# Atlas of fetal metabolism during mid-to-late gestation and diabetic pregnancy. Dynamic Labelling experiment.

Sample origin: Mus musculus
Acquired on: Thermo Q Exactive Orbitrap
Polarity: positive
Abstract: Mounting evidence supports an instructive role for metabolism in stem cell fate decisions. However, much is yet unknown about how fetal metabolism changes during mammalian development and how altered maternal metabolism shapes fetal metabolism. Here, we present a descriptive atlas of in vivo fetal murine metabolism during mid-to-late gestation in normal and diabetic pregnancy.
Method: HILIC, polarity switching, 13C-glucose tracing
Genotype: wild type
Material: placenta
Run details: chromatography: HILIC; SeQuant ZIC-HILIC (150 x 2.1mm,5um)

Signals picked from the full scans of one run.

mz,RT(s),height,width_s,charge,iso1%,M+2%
252.1437,414,6.6e4,17,-,-,-
256.0809,414,6.3e4,13,-,-,-
174.0760,414,5.7e4,13,-,-,-
121.0284,414,5.1e4,13,-,-,-
146.0810,414,4.4e4,20,-,-,-
167.0337,414,3.3e4,13,-,-,-
173.0919,414,3.2e4,17,-,-,-
247.1284,414,2.9e4,13,-,-,-
232.0810,414,2.7e4,17,-,-,-
315.0789,414,2.5e4,10,-,-,-
98.0605,414,2.4e4,17,-,-,-
565.1638,414,2.4e4,13,-,-,-
195.0875,414,1.8e4,33,-,-,-
109.0763,414,1.7e4,36,-,-,-
151.0388,414,1.6e4,13,-,-,-
227.1022,414,1.2e4,30,-,-,-
123.0441,414,1.1e4,27,-,-,-
110.0602,414,9.6e3,33,-,-,-
140.1069,414,5.7e3,24,-,-,-
247.1394,417,1.2e5,13,-,-,-
401.2133,417,5.3e4,16,-,-,-
176.0916,417,2.9e4,13,-,-,-
146.9802,417,2.9e4,26,-,-,-
302.0701,417,2.5e4,13,-,-,-
260.1712,417,1.9e4,13,-,-,-
97.0288,417,1.7e4,30,-,-,-
113.1093,417,1.7e4,36,-,-,-
215.1023,417,1.7e4,20,-,-,-
114.1189,417,1.3e4,33,-,-,-
245.1126,417,1.3e4,30,-,-,-
147.0803,417,1.1e4,30,-,-,-
306.0292,417,9.9e3,13,-,-,-
335.1956,417,9.6e3,30,-,-,-
159.1127,417,8.8e3,30,-,-,-
170.1285,417,8.8e3,30,-,-,-
338.1811,420,7.7e4,13,-,-,-
219.1336,420,7.2e4,13,-,-,-
144.9820,420,6.0e4,26,-,-,-
294.1175,420,5.8e4,9,-,-,-
307.0253,420,4.7e4,16,-,-,-
